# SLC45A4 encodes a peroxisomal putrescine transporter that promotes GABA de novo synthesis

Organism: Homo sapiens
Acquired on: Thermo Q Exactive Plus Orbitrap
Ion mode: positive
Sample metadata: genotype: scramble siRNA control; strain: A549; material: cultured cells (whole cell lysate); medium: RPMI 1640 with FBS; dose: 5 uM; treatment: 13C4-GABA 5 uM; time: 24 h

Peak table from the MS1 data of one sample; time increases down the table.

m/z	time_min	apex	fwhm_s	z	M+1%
250.891	15.32	3.2e4	81	-	-
261.109	15.33	9.7e4	344	-	-
384.976	15.35	3.5e4	68	-	-
450.948	15.36	3.3e4	56	-	-
368.945	15.39	4.4e4	70	-	-
233.078	15.39	3.7e4	226	-	-
302.973	15.40	1.8e5	110	-	-
157.083	15.44	3.3e4	153	-	-
344.900	15.46	4.4e4	152	-	-
286.942	15.46	7.4e4	103	-	-
85.042	15.46	3.3e4	2	-	-
173.078	15.48	3.4e4	44	-	-
404.922	15.52	6.0e4	217	-	-
502.973	15.56	4.8e4	26	-	-
263.984	15.58	5.5e4	108	-	-
618.197	15.59	4.3e4	10	-	-
705.938	15.59	3.5e4	4	-	-
617.947	15.60	6.5e4	7	-	-
706.081	15.60	4.4e4	3	-	-
618.072	15.60	5.3e4	7	-	-
710.076	15.60	4.7e4	4	-	-
709.790	15.60	4.5e4	6	-	-
706.224	15.60	3.3e4	7	-	-
85.042	15.60	3.2e4	2	-	-
617.821	15.61	4.3e4	10	2	69
158.996	15.62	6.2e4	25	-	-
198.989	15.62	1.1e5	107	-	-
709.933	15.62	6.4e4	8	-	-
344.984	15.63	2.4e5	93	-	-
247.003	15.63	1.1e5	129	-	-
114.128	15.63	3.9e4	19	-	-
993.502	15.63	3.3e4	4	-	-
338.967	15.64	9.6e4	29	-	-
710.219	15.64	5.0e4	4	-	-
426.987	15.64	1.6e5	63	-	-
420.970	15.64	8.5e4	33	-	-
360.957	15.65	3.3e4	77	-	-
177.007	15.66	4.3e4	20	-	-
242.052	15.66	4.0e4	26	-	-
202.056	15.66	3.3e4	26	-	-
184.045	15.67	8.6e4	24	-	-
225.072	15.67	5.5e4	26	-	-
218.033	15.68	1.3e5	25	-	-
166.667	15.68	5.1e4	17	-	-
260.044	15.68	4.6e4	20	-	-
117.114	15.68	3.8e4	69	-	-
201.026	15.69	6.2e4	24	-	-
187.191	15.70	7.0e4	23	-	-
129.139	15.70	6.7e4	25	-	-
203.223	15.70	1.2e5	22	-	-
281.933	15.72	3.3e4	28	-	-
322.909	15.72	5.5e4	26	-	-
90.092	15.74	1.2e5	612	-	-
259.951	15.74	4.2e4	16	-	-
168.154	15.74	3.8e4	10	-	-
284.879	15.75	5.6e4	87	-	-
85.042	15.75	3.2e4	5	-	-
252.144	15.76	5.4e4	170	-	-
841.948	15.76	5.1e4	6	-	-
841.698	15.76	4.1e4	6	3	120
139.050	15.77	9.7e4	155	-	-
841.782	15.77	5.8e4	7	-	-
918.215	15.77	4.1e4	8	-	-
85.042	15.77	3.4e4	2	-	-
918.396	15.77	3.3e4	7	-	-
841.864	15.78	4.5e4	6	-	-
841.615	15.78	3.6e4	6	2	77
234.169	15.79	7.7e4	50	-	-
166.107	15.79	3.9e4	352	-	-
184.073	15.80	1.5e5	11	-	-
193.129	15.80	1.1e5	11	-	-
206.138	15.80	8.5e4	161	-	-
918.125	15.80	4.4e4	5	-	-
297.916	15.81	3.3e4	41	-	-
123.085	15.81	3.1e4	149	-	-
239.665	15.82	7.8e4	35	-	-
918.488	15.82	3.1e4	8	-	-
134.081	15.82	9.6e4	160	-	-
478.323	15.82	4.8e4	30	-	-
175.119	15.83	1.3e5	120	-	-
204.922	15.84	5.0e4	286	-	-
85.042	15.84	3.8e4	4	-	-
918.306	15.85	4.0e4	10	-	-
133.097	15.86	4.5e4	139	-	-
246.933	15.87	7.9e4	304	-	-
156.077	15.88	1.0e5	78	-	-
85.042	15.88	4.3e4	8	-	-
306.870	15.89	4.6e4	43	-	-
327.141	15.89	3.2e4	106	-	-
262.906	15.90	2.4e5	45	-	-
205.068	15.90	5.1e4	128	-	-
300.891	15.94	6.0e4	47	-	-
240.924	15.95	6.8e4	39	-	-
131.082	15.95	3.1e4	382	-	-
266.123	15.97	3.2e4	136	-	-
180.904	15.97	7.3e4	312	-	-
382.866	15.97	3.7e4	30	-	-
186.912	15.99	1.7e5	318	-	-
340.883	16.01	5.6e4	74	-	-
422.289	16.08	4.2e4	191	-	-
248.912	16.09	3.3e4	156	-	-
220.925	16.11	1.9e5	107	-	-
242.907	16.15	9.7e4	120	-	-
310.912	16.16	3.8e4	145	-	-
85.042	16.17	4.6e4	4	-	-
714.641	16.17	4.4e4	4	-	-
714.808	16.19	4.3e4	8	-	-
714.724	16.21	4.9e4	7	-	-
272.200	16.21	7.8e4	240	-	-
85.042	16.22	4.5e4	2	-	-
185.117	16.25	3.3e4	155	-	-
85.042	16.26	4.2e4	3	-	-
124.097	16.27	3.1e4	147	-	-
305.159	16.31	3.4e4	147	-	-
85.042	16.32	4.4e4	3	-	-
85.042	16.36	4.1e4	4	-	-
85.042	16.41	4.1e4	6	-	-
286.216	16.42	1.9e5	316	-	-
280.175	16.47	4.9e4	138	-	-
135.080	16.58	4.6e4	169	-	-
85.042	16.61	4.3e4	4	-	-
350.217	16.65	4.9e4	123	-	-
117.087	16.74	3.6e4	176	-	-
85.042	16.77	4.3e4	7	-	-
324.216	16.92	1.0e5	171	-	-
85.042	16.97	4.0e4	2	-	-
85.042	17.02	4.7e4	4	-	-
132.121	17.05	3.1e4	177	-	-
150.112	17.10	7.5e4	621	-	-
146.081	17.10	6.4e4	167	-	-
343.144	17.10	4.3e4	28	-	-
85.042	17.16	4.1e4	3	-	-
141.091	17.17	3.2e4	342	-	-
353.229	17.19	3.7e4	127	-	-
85.042	17.24	4.4e4	2	-	-
130.086	17.26	6.0e4	811	-	-
330.263	17.31	6.4e4	153	-	-
91.053	17.31	3.1e4	28	-	-
85.042	17.32	4.3e4	4	-	-
85.042	17.36	4.3e4	3	-	-
85.042	17.41	3.9e4	4	-	-
225.109	17.41	3.1e4	144	-	-
85.042	17.45	4.2e4	4	-	-
189.073	17.46	9.2e4	138	-	-
152.128	17.50	7.3e4	151	-	-
164.920	17.50	1.9e5	214	-	-
144.063	17.56	4.0e4	115	-	-
286.915	17.56	3.2e4	57	-	-
257.099	17.58	4.4e4	156	-	-
368.945	17.60	3.5e4	133	-	-
85.042	17.64	4.1e4	3	-	-
204.913	17.66	3.9e4	70	-	-
85.042	17.70	3.9e4	3	-	-
246.923	17.75	7.5e4	116	-	-
301.140	17.76	3.9e4	107	-	-
85.042	17.82	4.3e4	7	-	-
413.265	17.85	5.0e4	20	-	-
85.042	17.85	4.3e4	4	-	-
270.894	17.87	3.2e4	87	-	-
268.914	17.88	8.0e4	158	-	-
372.065	17.88	4.0e4	28	-	-
327.007	17.89	1.5e5	143	-	-
247.226	17.89	1.1e5	105	-	-
287.220	17.89	6.5e4	181	-	-
266.897	17.89	3.2e4	62	-	-
436.341	17.89	1.3e5	85	-	-
304.248	17.89	1.3e5	153	-	-
331.002	17.89	5.1e4	103	-	-
256.154	17.91	9.1e4	252	-	-
199.169	17.91	6.9e4	93	-	-
226.904	17.91	9.3e4	169	-	-
308.907	17.91	3.3e4	65	-	-
338.341	17.92	2.0e5	14	1	23
464.373	17.92	4.4e4	14	-	-
304.284	17.92	4.0e4	24	-	-
374.062	17.92	3.9e4	31	-	-
437.345	17.92	3.7e4	26	-	-
376.941	17.92	3.1e4	65	-	-
210.956	17.93	1.3e5	116	-	-
292.959	17.93	5.8e4	57	-	-
396.394	17.93	5.6e4	12	-	-
292.284	17.93	5.3e4	116	-	-
284.185	17.93	2.4e5	102	-	-
264.253	17.93	1.3e5	154	-	-
447.346	17.93	3.8e4	12	-	-
332.951	17.93	3.5e4	61	-	-
155.106	17.94	3.5e4	161	-	-
384.325	17.95	3.1e4	28	-	-
182.117	17.96	8.0e4	264	-	-
285.188	17.96	3.9e4	92	-	-
170.117	17.97	5.5e4	843	-	-
238.180	17.97	3.3e4	47	-	-
220.169	17.97	3.1e4	197	-	-
230.247	17.98	2.2e5	20	1	17
85.042	17.98	3.4e4	4	-	-
211.096	17.99	9.9e4	156	-	-
194.146	17.99	6.0e4	303	-	-
365.135	18.00	3.2e4	42	-	-
237.196	18.01	6.4e4	35	-	-
172.133	18.01	4.8e4	287	-	-
